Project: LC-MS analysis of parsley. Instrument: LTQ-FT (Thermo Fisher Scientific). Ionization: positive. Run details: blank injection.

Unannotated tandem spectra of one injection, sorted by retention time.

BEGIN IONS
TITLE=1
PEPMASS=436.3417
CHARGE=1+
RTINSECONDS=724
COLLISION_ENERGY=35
391.212 100
417.736 9
END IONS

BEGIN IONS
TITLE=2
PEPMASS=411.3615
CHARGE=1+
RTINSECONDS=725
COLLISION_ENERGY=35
141.174 5
148.969 6
157.078 17
161.176 6
184.969 16
199.255 6
203.232 7
205.151 5
215.211 12
257.289 9
271.280 6
295.318 9
309.369 8
341.342 8
356.011 4
393.470 100
394.367 4
402.278 5
END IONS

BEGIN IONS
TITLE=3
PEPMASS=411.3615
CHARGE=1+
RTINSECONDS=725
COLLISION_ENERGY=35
159.027 6
173.061 5
201.122 5
241.099 5
255.142 7
371.700 10
385.140 5
395.383 100
END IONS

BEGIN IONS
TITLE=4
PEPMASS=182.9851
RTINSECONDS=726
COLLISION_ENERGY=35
104.929 31
112.005 5
123.011 23
126.866 8
137.106 6
138.913 30
154.124 8
154.988 38
159.820 67
164.980 100
END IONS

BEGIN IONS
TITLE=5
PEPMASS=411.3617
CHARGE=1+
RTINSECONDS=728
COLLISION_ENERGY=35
136.944 19
141.151 27
144.957 27
157.054 47
159.160 20
161.170 52
175.217 41
201.152 27
225.121 32
229.091 19
243.273 23
310.239 38
370.991 20
383.253 18
393.042 100
393.671 100
394.367 21
396.035 31
END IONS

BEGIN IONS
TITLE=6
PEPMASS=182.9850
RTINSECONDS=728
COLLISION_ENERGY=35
141.847 100
165.042 4
END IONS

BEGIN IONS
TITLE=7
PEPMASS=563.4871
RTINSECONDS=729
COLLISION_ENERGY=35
255.145 99
312.304 43
313.779 26
324.734 100
370.357 49
377.977 31
387.188 39
517.111 65
535.363 29
538.672 32
546.945 37
END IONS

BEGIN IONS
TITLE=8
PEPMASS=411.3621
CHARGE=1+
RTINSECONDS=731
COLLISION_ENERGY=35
119.017 6
143.150 8
159.052 12
163.002 5
175.132 19
177.094 14
190.993 5
213.155 19
225.158 6
227.136 6
283.135 7
327.119 6
337.226 6
347.197 7
369.278 6
370.006 12
393.483 100
395.803 7
END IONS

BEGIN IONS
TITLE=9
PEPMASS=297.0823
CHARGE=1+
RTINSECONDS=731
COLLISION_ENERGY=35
255.859 5
279.244 10
281.121 100
END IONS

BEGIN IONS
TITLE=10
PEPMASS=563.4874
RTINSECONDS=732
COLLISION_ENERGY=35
232.976 30
254.811 51
257.312 30
312.743 100
313.389 46
327.266 42
371.080 30
388.852 42
503.211 27
521.080 48
545.436 53
END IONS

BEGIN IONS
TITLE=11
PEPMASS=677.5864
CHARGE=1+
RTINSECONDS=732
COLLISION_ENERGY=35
369.362 100
426.853 53
640.939 60
642.479 38
END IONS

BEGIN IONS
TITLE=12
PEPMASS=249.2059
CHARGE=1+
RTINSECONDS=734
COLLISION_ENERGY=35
100.921 4
114.881 29
116.885 17
173.021 100
230.901 14
END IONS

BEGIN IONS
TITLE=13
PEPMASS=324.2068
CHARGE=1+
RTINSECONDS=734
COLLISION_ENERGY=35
268.175 100
269.226 50
END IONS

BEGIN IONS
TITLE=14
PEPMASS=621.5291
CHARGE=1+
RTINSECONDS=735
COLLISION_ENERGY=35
232.803 26
291.018 29
383.902 37
603.456 100
END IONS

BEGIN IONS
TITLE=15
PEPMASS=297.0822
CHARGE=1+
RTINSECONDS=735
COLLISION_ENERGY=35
255.900 8
279.304 13
281.028 100
END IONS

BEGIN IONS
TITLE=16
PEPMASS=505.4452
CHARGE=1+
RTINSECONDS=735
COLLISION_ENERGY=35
255.185 39
313.228 100
371.281 11
413.475 15
464.074 22
482.386 12
487.495 19
END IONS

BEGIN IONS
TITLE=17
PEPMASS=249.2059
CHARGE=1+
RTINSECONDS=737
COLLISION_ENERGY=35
100.883 7
114.937 35
117.022 5
172.947 100
174.970 8
230.930 16
END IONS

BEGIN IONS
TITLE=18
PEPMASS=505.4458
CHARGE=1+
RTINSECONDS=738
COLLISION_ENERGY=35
311.091 22
313.052 60
451.058 37
460.105 65
463.765 100
464.745 22
487.438 20
END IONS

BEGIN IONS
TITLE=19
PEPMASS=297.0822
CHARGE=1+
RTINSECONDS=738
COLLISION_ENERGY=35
255.951 4
281.137 100
END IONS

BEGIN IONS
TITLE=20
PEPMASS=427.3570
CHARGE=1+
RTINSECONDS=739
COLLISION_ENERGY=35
141.136 6
159.141 8
259.247 10
269.212 25
273.191 9
284.160 7
287.278 20
297.230 7
311.363 5
315.201 15
365.322 5
367.260 12
381.715 8
383.076 7
385.971 6
391.359 9
399.123 12
409.339 100
END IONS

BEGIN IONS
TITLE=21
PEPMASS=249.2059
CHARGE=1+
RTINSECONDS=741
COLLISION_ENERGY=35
100.906 6
114.884 26
117.038 12
173.034 100
174.939 6
190.985 6
203.128 9
231.018 24
END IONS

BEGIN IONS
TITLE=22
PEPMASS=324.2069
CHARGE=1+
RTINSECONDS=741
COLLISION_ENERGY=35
212.133 5
268.139 100
269.221 64
END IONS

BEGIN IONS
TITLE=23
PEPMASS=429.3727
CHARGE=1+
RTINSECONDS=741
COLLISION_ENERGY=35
255.321 4
257.062 8
309.148 8
315.264 5
341.177 6
383.262 12
411.440 100
END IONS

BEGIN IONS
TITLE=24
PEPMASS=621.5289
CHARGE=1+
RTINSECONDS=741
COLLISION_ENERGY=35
291.309 23
313.178 100
387.267 23
445.304 28
523.953 52
529.707 26
557.957 42
575.763 28
585.165 19
END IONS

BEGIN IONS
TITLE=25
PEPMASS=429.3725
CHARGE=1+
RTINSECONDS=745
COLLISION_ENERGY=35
161.209 5
235.161 11
289.344 15
327.388 6
411.467 100
END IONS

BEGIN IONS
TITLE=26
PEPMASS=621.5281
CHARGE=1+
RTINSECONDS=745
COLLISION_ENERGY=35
277.090 100
300.854 87
429.093 71
447.714 70
602.871 86
END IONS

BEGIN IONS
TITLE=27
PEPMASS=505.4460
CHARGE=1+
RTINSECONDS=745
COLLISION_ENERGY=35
236.821 61
313.282 100
328.989 78
371.303 84
375.174 56
416.143 36
477.881 50
END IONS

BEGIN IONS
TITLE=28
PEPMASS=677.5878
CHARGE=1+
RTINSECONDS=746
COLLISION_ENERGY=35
369.009 89
445.181 50
603.969 60
619.662 40
631.135 100
660.109 60
END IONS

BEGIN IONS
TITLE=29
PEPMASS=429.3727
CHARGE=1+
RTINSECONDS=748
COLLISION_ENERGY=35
221.135 4
257.108 6
271.219 8
281.304 4
295.234 4
309.362 7
315.217 6
330.908 5
341.265 5
371.245 6
383.377 8
387.446 7
411.359 100
412.193 6
END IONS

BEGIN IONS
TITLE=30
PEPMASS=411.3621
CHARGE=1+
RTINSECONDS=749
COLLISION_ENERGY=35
133.095 33
173.057 73
176.940 40
190.953 67
193.129 65
201.093 37
219.094 36
255.208 73
259.099 48
273.179 94
283.293 53
297.214 48
299.085 53
351.299 71
353.402 42
355.379 54
367.983 35
371.657 100
END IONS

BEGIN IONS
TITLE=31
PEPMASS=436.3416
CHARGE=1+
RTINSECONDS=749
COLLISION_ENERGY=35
152.936 6
155.018 5
226.273 5
271.084 4
389.912 5
391.187 16
392.077 100
395.968 4
401.437 4
418.910 22
422.335 4
END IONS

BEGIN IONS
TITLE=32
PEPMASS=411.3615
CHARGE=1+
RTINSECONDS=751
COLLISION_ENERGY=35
327.817 5
377.304 5
395.342 100
END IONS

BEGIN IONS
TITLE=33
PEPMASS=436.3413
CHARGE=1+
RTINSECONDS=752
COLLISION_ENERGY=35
133.071 4
154.990 4
157.123 6
195.198 5
236.080 5
283.263 12
327.109 7
340.053 5
347.359 5
390.882 39
392.031 100
395.915 19
409.285 10
416.375 9
418.217 13
419.229 16
425.999 5
END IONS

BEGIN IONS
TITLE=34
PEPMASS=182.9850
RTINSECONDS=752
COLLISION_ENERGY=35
141.819 100
END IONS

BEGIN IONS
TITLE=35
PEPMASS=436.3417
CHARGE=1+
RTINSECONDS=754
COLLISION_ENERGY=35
391.149 100
END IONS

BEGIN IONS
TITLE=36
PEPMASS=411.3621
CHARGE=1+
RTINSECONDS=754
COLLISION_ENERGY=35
130.938 10
157.095 13
163.043 8
199.236 10
201.108 9
215.204 7
220.214 7
253.280 25
281.316 17
285.254 7
310.196 12
315.384 9
322.794 13
339.102 8
367.378 10
383.287 35
393.377 100
403.986 7
END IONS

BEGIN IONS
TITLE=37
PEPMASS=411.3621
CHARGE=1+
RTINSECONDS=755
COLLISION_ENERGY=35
165.072 4
177.064 7
189.121 5
227.288 4
242.978 5
255.211 6
269.245 6
273.219 6
301.294 9
385.216 18
395.433 100
404.300 7
END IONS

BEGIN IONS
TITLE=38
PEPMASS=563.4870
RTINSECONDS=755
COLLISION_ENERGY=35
310.968 11
313.208 100
324.356 19
415.211 12
528.061 32
545.353 22
END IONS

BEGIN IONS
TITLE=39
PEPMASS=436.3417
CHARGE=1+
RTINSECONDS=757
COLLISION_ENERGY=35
390.981 100
END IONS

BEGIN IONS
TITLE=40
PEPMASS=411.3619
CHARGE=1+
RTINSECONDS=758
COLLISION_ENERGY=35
149.176 8
157.014 23
175.109 13
187.072 5
211.262 11
227.138 10
239.148 8
253.205 19
257.008 5
267.164 6
269.275 8
310.087 8
312.956 5
363.447 9
365.156 12
383.677 16
393.461 100
396.165 6
END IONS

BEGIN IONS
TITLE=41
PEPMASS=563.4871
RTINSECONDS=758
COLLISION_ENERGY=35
255.283 57
312.094 47
324.376 100
385.176 30
428.807 25
505.558 25
522.048 52
534.762 42
544.898 63
545.574 27
END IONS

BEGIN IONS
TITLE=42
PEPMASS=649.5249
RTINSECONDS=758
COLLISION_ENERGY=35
323.479 100
475.658 93
END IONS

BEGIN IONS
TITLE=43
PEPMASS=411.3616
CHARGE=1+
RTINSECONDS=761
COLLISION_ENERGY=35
157.108 9
158.998 8
165.152 4
173.129 7
183.094 6
185.117 5
189.136 8
233.278 9
239.137 7
257.323 5
267.185 4
393.407 100
END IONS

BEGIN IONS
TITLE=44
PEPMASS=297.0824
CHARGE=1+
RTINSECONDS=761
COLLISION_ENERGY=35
279.309 18
281.149 100
END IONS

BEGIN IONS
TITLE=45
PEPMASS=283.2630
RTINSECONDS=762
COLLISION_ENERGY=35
88.897 19
109.001 6
132.997 28
135.123 9
148.959 6
177.101 31
195.158 9
213.223 12
220.943 6
239.190 7
241.231 14
241.963 15
247.225 39
255.132 5
265.211 100
266.321 7
267.167 15
268.022 9
END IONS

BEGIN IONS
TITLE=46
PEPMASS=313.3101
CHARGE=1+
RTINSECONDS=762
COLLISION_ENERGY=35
108.935 6
117.047 17
173.128 11
176.924 7
211.255 7
233.062 8
239.156 7
253.258 7
254.949 9
267.026 22
268.197 5
271.249 21
271.932 30
281.144 6
285.334 21
295.176 100
297.321 5
END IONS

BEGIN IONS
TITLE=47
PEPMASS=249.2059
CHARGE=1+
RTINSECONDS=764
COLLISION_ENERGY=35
100.919 5
114.923 34
116.979 11
173.008 100
174.796 7
193.118 9
205.073 7
231.015 17
END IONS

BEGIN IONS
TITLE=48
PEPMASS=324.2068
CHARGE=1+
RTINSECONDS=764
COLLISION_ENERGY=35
268.142 100
269.147 47
END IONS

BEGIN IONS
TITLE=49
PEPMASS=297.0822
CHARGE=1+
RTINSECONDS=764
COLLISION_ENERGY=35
279.237 9
281.127 100
END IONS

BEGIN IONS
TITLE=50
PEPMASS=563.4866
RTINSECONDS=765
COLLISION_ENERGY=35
255.227 100
280.324 13
312.311 30
313.170 56
324.322 14
516.979 41
524.828 22
530.920 22
544.747 25
546.451 16
END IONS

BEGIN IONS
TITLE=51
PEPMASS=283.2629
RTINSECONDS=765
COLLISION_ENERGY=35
88.940 12
95.066 10
97.080 6
121.093 9
133.013 37
134.997 5
137.025 4
176.991 44
191.029 9
195.083 14
199.100 6
225.154 4
239.006 8
241.198 15
241.917 17
265.287 100
267.079 49
268.304 6
END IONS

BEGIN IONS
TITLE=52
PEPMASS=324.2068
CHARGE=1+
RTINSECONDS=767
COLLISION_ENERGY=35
268.157 100
269.161 41
END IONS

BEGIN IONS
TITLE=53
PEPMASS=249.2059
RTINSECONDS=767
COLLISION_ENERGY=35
100.920 6
114.973 32
116.976 11
172.994 100
175.037 7
189.224 5
191.028 6
193.112 5
205.039 6
207.921 4
231.119 20
END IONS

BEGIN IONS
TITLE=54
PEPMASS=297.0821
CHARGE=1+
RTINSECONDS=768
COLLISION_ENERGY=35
279.201 12
281.115 100
END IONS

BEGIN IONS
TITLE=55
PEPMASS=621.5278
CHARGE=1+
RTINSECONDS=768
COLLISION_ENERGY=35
197.245 31
291.026 34
301.070 48
313.265 47
430.139 37
532.332 75
557.741 42
565.537 48
585.801 44
591.351 34
603.321 100
END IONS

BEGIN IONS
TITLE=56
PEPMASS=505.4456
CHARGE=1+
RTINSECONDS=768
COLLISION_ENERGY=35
200.040 24
255.064 81
310.321 24
313.058 100
331.004 24
357.390 20
371.295 47
405.249 27
432.328 18
END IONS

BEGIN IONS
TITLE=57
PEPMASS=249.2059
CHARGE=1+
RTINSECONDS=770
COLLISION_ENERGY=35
100.932 5
114.952 38
116.853 22
136.111 4
173.109 100
174.991 11
176.178 5
193.149 12
207.842 6
221.085 4
231.027 27
END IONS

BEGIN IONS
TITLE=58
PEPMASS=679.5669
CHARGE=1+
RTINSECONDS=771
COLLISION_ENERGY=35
309.365 100
371.152 31
633.610 25
END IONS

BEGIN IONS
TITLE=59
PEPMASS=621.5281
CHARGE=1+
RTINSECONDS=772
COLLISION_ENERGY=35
255.074 53
290.773 48
311.083 34
313.263 45
370.905 95
563.290 38
567.432 56
603.412 100
END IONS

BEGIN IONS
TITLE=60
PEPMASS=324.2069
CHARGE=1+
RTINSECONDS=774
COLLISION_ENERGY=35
268.107 100
END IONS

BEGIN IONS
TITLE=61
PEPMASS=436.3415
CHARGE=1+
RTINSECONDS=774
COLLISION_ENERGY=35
277.860 6
283.202 7
391.146 43
392.138 100
395.922 7
408.951 4
417.083 7
428.894 5
END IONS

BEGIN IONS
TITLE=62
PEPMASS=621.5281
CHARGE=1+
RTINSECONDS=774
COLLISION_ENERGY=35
233.063 43
313.369 65
383.686 39
483.523 39
535.138 35
579.766 91
585.385 52
602.771 100
END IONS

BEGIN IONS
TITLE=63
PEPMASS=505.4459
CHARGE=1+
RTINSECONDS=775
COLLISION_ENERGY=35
232.946 29
282.349 46
311.388 37
313.181 100
401.363 43
463.679 32
469.029 37
487.320 52
END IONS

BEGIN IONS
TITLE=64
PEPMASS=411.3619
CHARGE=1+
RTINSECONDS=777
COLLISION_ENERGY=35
239.296 4
273.074 4
283.153 6
369.437 6
385.414 11
395.455 100
END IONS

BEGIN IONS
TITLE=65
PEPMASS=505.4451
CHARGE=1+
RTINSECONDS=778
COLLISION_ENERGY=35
175.145 46
255.035 55
311.362 85
313.211 100
344.401 34
374.997 36
460.510 97
464.167 23
469.235 23
487.137 19
487.870 30
END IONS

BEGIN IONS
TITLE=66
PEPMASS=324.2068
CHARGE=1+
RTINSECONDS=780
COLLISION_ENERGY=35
268.136 100
END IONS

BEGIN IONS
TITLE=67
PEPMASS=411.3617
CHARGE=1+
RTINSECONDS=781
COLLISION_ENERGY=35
160.929 25
173.106 25
185.097 25
199.165 27
210.988 44
215.137 24
219.153 39
255.259 61
273.155 66
301.357 73
307.203 31
311.190 39
350.108 27
355.362 33
367.385 82
372.045 25
394.827 100
397.858 27
END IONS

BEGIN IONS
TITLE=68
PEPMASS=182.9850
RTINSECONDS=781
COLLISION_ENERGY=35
141.843 100
END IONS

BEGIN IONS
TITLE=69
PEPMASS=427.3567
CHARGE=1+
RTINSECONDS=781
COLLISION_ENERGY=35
240.986 7
269.247 6
281.333 6
287.162 4
297.177 8
367.339 5
369.696 4
385.184 6
385.810 9
389.187 6
391.445 18
399.391 21
409.447 100
410.190 4
411.810 8
412.781 6
END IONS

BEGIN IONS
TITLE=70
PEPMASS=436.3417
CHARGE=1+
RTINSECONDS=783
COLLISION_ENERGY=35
390.993 100
417.996 8
419.300 6
END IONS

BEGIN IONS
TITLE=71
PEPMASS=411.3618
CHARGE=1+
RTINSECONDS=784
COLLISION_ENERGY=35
119.076 10
147.079 11
154.967 8
157.094 46
160.985 7
199.211 11
213.124 12
223.243 7
254.986 8
281.347 8
295.360 7
299.341 9
327.393 10
365.281 11
370.038 17
383.361 8
393.334 100
396.078 12
END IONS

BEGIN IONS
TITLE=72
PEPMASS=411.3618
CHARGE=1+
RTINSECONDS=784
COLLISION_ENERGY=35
155.122 23
159.201 26
172.990 20
177.190 25
187.162 30
191.219 36
213.246 21
215.156 41
255.315 100
269.185 64
275.332 31
297.327 68
301.229 73
311.017 23
312.984 24
355.172 35
371.801 42
385.323 93
END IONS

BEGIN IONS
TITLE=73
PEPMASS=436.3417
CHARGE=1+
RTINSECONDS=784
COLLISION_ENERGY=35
132.840 5
161.088 8
201.032 6
205.210 9
219.107 7
288.185 8
295.130 7
302.284 7
348.197 5
350.914 7
391.408 40
392.203 100
396.060 19
409.232 14
409.961 8
END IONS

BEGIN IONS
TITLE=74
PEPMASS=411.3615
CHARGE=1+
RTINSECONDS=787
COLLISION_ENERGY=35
149.134 18
157.084 28
173.161 23
174.968 22
185.220 18
189.011 26
232.899 12
240.894 15
243.280 15
253.190 23
275.166 19
349.707 17
365.256 14
370.066 40
383.254 38
393.162 100
393.813 46
396.134 18
END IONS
